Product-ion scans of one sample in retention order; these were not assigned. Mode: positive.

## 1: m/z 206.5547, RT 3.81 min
105.0311 100
120.9767 18
160.9810 24
164.0038 32
191.1277 26
197.0048 19

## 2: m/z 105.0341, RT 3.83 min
105.0316 100

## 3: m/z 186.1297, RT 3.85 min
81.0632 18
135.0814 21
146.1014 26
163.1044 87
163.1140 100
164.1162 23
169.0804 29
181.1011 25
181.1289 26
181.9455 15

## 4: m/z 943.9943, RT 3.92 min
336.9850 23
337.1100 22
397.0538 10
422.2330 16
432.0466 17
447.0493 12
455.0919 17
513.1484 5
540.2206 12
560.2864 21
596.8179 13
624.1017 19
631.0949 11
637.0944 10
648.2054 10
665.2996 6
718.4792 9
829.0869 9
849.4240 9
887.1307 11
943.9849 100

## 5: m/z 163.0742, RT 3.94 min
105.0164 18
105.0320 19
163.0733 100

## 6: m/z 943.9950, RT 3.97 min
167.0793 21
251.1195 22
334.9894 24
337.0895 25
337.2015 31
337.2415 22
388.0902 16
511.1181 21
524.8687 15
547.2238 28
565.0935 19
600.2723 16
631.2963 23
638.4136 22
651.3008 23
663.9441 18
749.9100 18
819.0932 20
901.8999 17
902.0073 15
922.2783 18
943.9846 100

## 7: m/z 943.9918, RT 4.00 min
177.0891 9
339.2191 9
351.2064 10
359.1493 8
372.0813 7
373.0458 5
394.6841 18
396.6976 5
396.9633 8
418.0571 5
488.0946 8
526.6352 6
553.2725 13
635.2753 8
704.4208 7
735.1002 14
742.4225 10
776.7321 9
901.8947 8
920.8701 7
927.2960 6
944.0055 100

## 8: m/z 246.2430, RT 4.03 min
105.0324 75
223.0857 100

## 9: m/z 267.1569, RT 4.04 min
155.0937 11
165.0885 12
193.0125 15
221.0151 15
261.0706 18
265.0960 7
267.1529 100

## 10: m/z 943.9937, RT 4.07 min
196.9967 14
277.0760 18
285.0442 15
319.1949 16
337.2072 10
347.0683 18
349.1835 16
354.7235 15
359.1010 13
372.2049 11
395.9916 14
410.9322 15
411.8925 10
414.9986 15
435.0850 14
446.8706 12
635.3157 10
683.9182 15
688.2554 11
922.3782 11
940.6680 10
943.9949 100

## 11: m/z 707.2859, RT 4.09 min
197.0083 5
233.0499 4
243.1001 4
257.0779 5
267.0541 3
277.0388 6
337.0464 4
337.1013 9
338.0854 4
365.0075 4
365.0513 4
365.1333 100
366.1371 17
367.1358 6
391.0379 4
391.1361 4
391.2070 4
391.3005 5
393.2506 4
407.0569 11
409.0656 5
705.1680 4

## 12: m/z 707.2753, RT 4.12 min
200.9835 5
215.0219 4
240.0652 5
310.9370 7
315.0887 7
337.1064 14
365.0377 5
365.1349 100
366.1500 33
367.1478 9
371.0757 6
387.1619 5
389.0158 5
390.9782 5
393.2203 5
395.0407 5
395.1605 5
409.0583 10
410.0463 5
423.1516 5
514.8471 7
669.3616 4

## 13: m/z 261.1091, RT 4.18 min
119.0843 4
169.0558 2
221.0130 2
225.1484 4
235.0918 4
239.0724 4
243.1679 2
261.1070 100

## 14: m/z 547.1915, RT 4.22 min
233.0759 17
234.0775 2
235.0848 2
261.0545 2
337.0014 2
337.1056 100
338.1059 19
339.1162 2

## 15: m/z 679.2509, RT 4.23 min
337.1024 54
338.1062 11
365.1335 100
366.0885 2
366.1348 24
367.1420 3

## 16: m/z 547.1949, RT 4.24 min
187.0858 2
231.0507 2
233.0817 15
233.9531 2
234.0716 3
261.1024 2
337.1039 100
338.0683 6
338.1056 28
339.0441 2
339.1086 5
365.0899 2
370.9792 2

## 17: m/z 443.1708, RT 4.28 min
120.9631 13
163.0761 13
233.0760 100
234.0804 12
239.0843 14
251.0495 10
259.0399 4
259.0806 4
273.0729 11
337.1012 16
337.2040 9
359.9627 11
401.0732 11
407.0516 6
417.0853 8
418.0641 10
423.1509 9

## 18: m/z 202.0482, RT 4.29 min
111.0305 11
178.9914 14
179.0256 19
185.0082 7
189.0709 11
202.0445 100

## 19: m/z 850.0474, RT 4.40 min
125.0600 15
245.9189 14
295.9221 12
320.0459 17
328.9730 14
382.0046 12
386.9319 13
451.9551 13
485.1203 16
498.1378 13
500.0136 14
510.1741 12
563.0175 19
635.3337 13
655.9958 12
675.9370 14
694.0231 12
807.9136 21
808.0017 100
808.0782 16
808.9682 27
808.9988 30

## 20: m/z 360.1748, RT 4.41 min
105.0312 19
106.0360 9
150.1354 8
163.0758 100
164.0610 11
164.0808 21
165.0807 5
209.1912 6
225.0915 6
263.0156 6
281.1776 7
285.0521 4
297.1232 6
301.1697 5
339.2156 6
344.1135 5

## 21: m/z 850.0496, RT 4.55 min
163.0599 12
176.0610 19
219.0723 19
221.9613 19
230.1294 22
230.9267 13
309.0375 13
319.1138 22
328.9711 13
329.9827 15
407.0339 12
423.1843 15
564.9545 13
676.0117 25
807.5845 13
807.7442 21
807.8447 19
807.8923 15
808.0093 100
808.9739 18
809.0496 13
850.0432 38

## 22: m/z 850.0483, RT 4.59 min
183.9416 15
227.9323 19
271.9380 16
277.9714 19
294.2135 15
301.9220 24
337.1078 24
406.2446 16
411.1067 14
467.0896 19
536.2983 15
543.9636 18
563.9414 14
581.2626 15
583.9849 19
681.3915 17
763.1281 15
807.8881 32
808.0029 100
809.0186 34
847.7770 15
850.0449 63

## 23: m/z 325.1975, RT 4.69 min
111.0814 50
171.1266 49
212.0169 45
214.1896 24
215.0179 100
223.1314 55
265.1523 76
276.9615 38
283.2259 15
291.2199 27
303.0044 15
303.0284 55
303.0771 44
320.6648 44
323.2065 45

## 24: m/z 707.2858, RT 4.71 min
160.9932 4
197.0098 4
229.1134 4
243.0842 5
249.0408 4
277.0576 4
337.0826 3
337.1192 4
338.1096 5
365.0808 13
365.1322 100
366.0904 9
366.1375 14
367.1439 8
368.1444 4
389.0527 4
409.0287 8
409.0599 6
412.9740 3
428.0361 4
469.0264 5
592.2040 4

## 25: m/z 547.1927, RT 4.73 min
233.0780 14
337.1005 100
338.0450 3
338.1093 13
339.1108 4

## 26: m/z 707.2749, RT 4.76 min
267.0424 2
281.8421 2
285.0618 2
295.1949 2
326.9880 2
337.0459 2
337.0944 4
338.1043 5
347.1496 4
365.0654 6
365.1333 100
366.1141 10
366.1437 17
367.1319 3
405.2351 3
406.9559 3
407.0253 2
407.0605 5
408.0593 3
409.0553 2
681.1732 2

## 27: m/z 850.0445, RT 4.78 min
195.1100 16
218.9242 8
233.0791 11
246.9164 11
248.0872 9
281.8425 13
292.8613 9
337.9074 11
345.1912 9
365.1446 17
378.8923 9
451.9613 9
472.9069 9
489.2908 8
523.9324 16
543.9656 8
544.9448 14
553.8331 10
594.2789 16
767.9693 10
807.9885 100
846.9591 9

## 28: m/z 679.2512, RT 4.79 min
337.0179 2
337.1039 48
338.1035 7
365.1334 100
366.0829 3
366.1359 18
367.1477 3

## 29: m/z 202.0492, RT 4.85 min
153.1235 15
156.0368 14
202.0493 100

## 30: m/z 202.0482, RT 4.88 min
97.0669 11
105.0370 10
111.0811 8
202.0474 100

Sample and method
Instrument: maXis
Run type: blank
Method: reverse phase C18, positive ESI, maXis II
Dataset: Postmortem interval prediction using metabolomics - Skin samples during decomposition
